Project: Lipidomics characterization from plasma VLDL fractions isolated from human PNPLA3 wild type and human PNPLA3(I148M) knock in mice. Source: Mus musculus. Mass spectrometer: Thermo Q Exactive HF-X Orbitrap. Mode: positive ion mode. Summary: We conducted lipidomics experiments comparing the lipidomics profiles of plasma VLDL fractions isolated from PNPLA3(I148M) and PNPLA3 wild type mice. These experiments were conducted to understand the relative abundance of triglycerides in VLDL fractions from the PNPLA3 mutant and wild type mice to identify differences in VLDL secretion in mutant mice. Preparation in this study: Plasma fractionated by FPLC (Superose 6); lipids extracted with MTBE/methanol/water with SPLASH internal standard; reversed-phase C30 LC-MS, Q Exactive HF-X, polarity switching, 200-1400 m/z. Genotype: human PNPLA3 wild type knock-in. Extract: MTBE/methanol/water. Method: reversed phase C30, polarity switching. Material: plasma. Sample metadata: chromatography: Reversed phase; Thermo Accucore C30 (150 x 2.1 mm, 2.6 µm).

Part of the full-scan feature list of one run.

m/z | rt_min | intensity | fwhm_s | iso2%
398.9941 | 0.89 | 1.3e5 | 32 | -
355.9341 | 0.90 | 5.8e5 | 41 | -
313.9961 | 0.99 | 4.5e5 | 6 | -
296.0455 | 0.99 | 2.6e5 | 7 | -
256.8206 | 0.99 | 1.2e5 | 4 | -
311.0451 | 0.99 | 1.2e5 | 6 | -
232.1908 | 0.99 | 1.2e5 | 5 | -
355.2815 | 1.00 | 4.3e5 | 15 | -
371.2768 | 1.00 | 4.3e5 | 10 | -
344.2278 | 1.00 | 4.1e5 | 9 | -
241.0835 | 1.00 | 4.1e5 | 6 | -
443.3342 | 1.00 | 3.7e5 | 11 | -
399.3081 | 1.00 | 3.2e5 | 11 | -
388.2540 | 1.00 | 3.1e5 | 7 | -
206.1751 | 1.00 | 2.9e5 | 4 | -
341.2661 | 1.00 | 2.7e5 | 13 | -
349.1831 | 1.00 | 2.5e5 | 6 | -
487.3605 | 1.00 | 2.2e5 | 9 | -
272.9695 | 1.00 | 2.2e5 | 6 | -
415.3029 | 1.00 | 2.1e5 | 9 | -
429.3186 | 1.00 | 2.0e5 | 10 | -
432.2802 | 1.00 | 2.0e5 | 7 | -
206.8939 | 1.00 | 1.8e5 | 4 | -
385.2923 | 1.00 | 1.8e5 | 7 | -
226.0839 | 1.00 | 1.7e5 | 5 | -
218.9197 | 1.00 | 1.7e5 | 7 | -
457.3499 | 1.00 | 1.7e5 | 12 | -
275.1099 | 1.00 | 1.6e5 | 16 | -
314.7791 | 1.00 | 1.4e5 | 4 | -
413.3237 | 1.00 | 1.3e5 | 12 | -
231.0841 | 1.00 | 1.2e5 | 18 | -
208.8910 | 1.00 | 1.2e5 | 4 | -
222.0525 | 1.00 | 1.2e5 | 5 | -
289.1255 | 1.00 | 1.1e5 | 6 | -
300.2015 | 1.02 | 4.2e5 | 17 | -
208.1543 | 1.02 | 4.2e5 | 7 | -
244.0345 | 1.02 | 3.4e5 | 6 | -
203.0080 | 1.02 | 3.0e5 | 6 | -
245.0996 | 1.02 | 2.9e5 | 7 | -
457.2772 | 1.02 | 1.8e5 | 13 | -
369.2975 | 1.02 | 1.6e5 | 14 | -
240.1523 | 1.02 | 1.3e5 | 18 | -
256.1754 | 1.03 | 5.8e5 | 16 | -
201.0733 | 1.05 | 2.4e5 | 10 | -
215.0890 | 1.05 | 2.2e5 | 9 | -
259.1151 | 1.05 | 1.6e5 | 9 | -
215.0792 | 1.05 | 1.5e5 | 15 | -
231.1200 | 1.06 | 5.3e5 | 10 | -
201.1097 | 1.06 | 4.9e5 | 9 | -
275.1462 | 1.06 | 3.0e5 | 9 | -
245.1354 | 1.06 | 2.9e5 | 9 | -
257.0995 | 1.06 | 2.4e5 | 9 | -
229.1046 | 1.06 | 2.1e5 | 12 | -
323.0948 | 1.06 | 2.1e5 | 4 | -
296.1704 | 1.06 | 1.9e5 | 10 | -
353.1053 | 1.06 | 1.8e5 | 6 | -
293.0840 | 1.06 | 1.6e5 | 6 | -
226.1649 | 1.06 | 1.3e5 | 15 | -
383.1159 | 1.06 | 1.2e5 | 4 | -
251.1116 | 1.06 | 1.2e5 | 19 | -
255.1063 | 1.08 | 4.1e5 | 18 | -
289.1621 | 1.08 | 1.3e5 | 16 | -
283.2243 | 1.09 | 1.7e5 | 17 | -
287.1464 | 1.09 | 1.5e5 | 11 | -
269.0994 | 1.09 | 1.3e5 | 8 | -
210.1699 | 1.11 | 2.8e5 | 13 | -
271.1150 | 1.11 | 2.3e5 | 9 | -
251.1252 | 1.11 | 2.3e5 | 14 | -
326.2534 | 1.11 | 1.4e5 | 9 | -
244.1543 | 1.11 | 1.3e5 | 11 | -
267.1200 | 1.11 | 1.3e5 | 10 | -
285.1307 | 1.13 | 4.5e5 | 12 | -
209.1009 | 1.13 | 3.1e5 | 13 | -
259.1514 | 1.13 | 3.0e5 | 8 | -
243.1565 | 1.13 | 2.8e5 | 11 | -
255.1201 | 1.13 | 2.8e5 | 8 | -
230.1751 | 1.13 | 2.7e5 | 11 | -
283.1517 | 1.13 | 2.3e5 | 11 | -
301.1620 | 1.13 | 2.3e5 | 9 | -
240.1805 | 1.13 | 2.2e5 | 18 | -
268.2118 | 1.13 | 2.0e5 | 9 | -
222.1470 | 1.13 | 1.9e5 | 10 | -
329.1568 | 1.13 | 1.8e5 | 10 | -
241.1045 | 1.13 | 1.7e5 | 7 | -
239.0890 | 1.13 | 1.6e5 | 10 | -
323.1461 | 1.13 | 1.5e5 | 11 | -
307.1513 | 1.13 | 1.5e5 | 12 | -
258.1698 | 1.13 | 1.4e5 | 10 | -
253.1275 | 1.13 | 1.4e5 | 17 | -
212.1645 | 1.13 | 1.3e5 | 15 | -
331.2084 | 1.14 | 4.0e5 | 9 | -
265.1407 | 1.14 | 3.4e5 | 10 | -
267.1569 | 1.14 | 3.0e5 | 12 | -
340.1364 | 1.14 | 2.7e5 | 9 | -
325.1619 | 1.14 | 2.2e5 | 13 | -
250.1654 | 1.14 | 2.0e5 | 9 | -
216.1593 | 1.14 | 1.4e5 | 15 | -
238.1652 | 1.14 | 1.3e5 | 12 | -
327.1414 | 1.14 | 1.2e5 | 9 | -
280.1756 | 1.16 | 2.2e5 | 11 | -
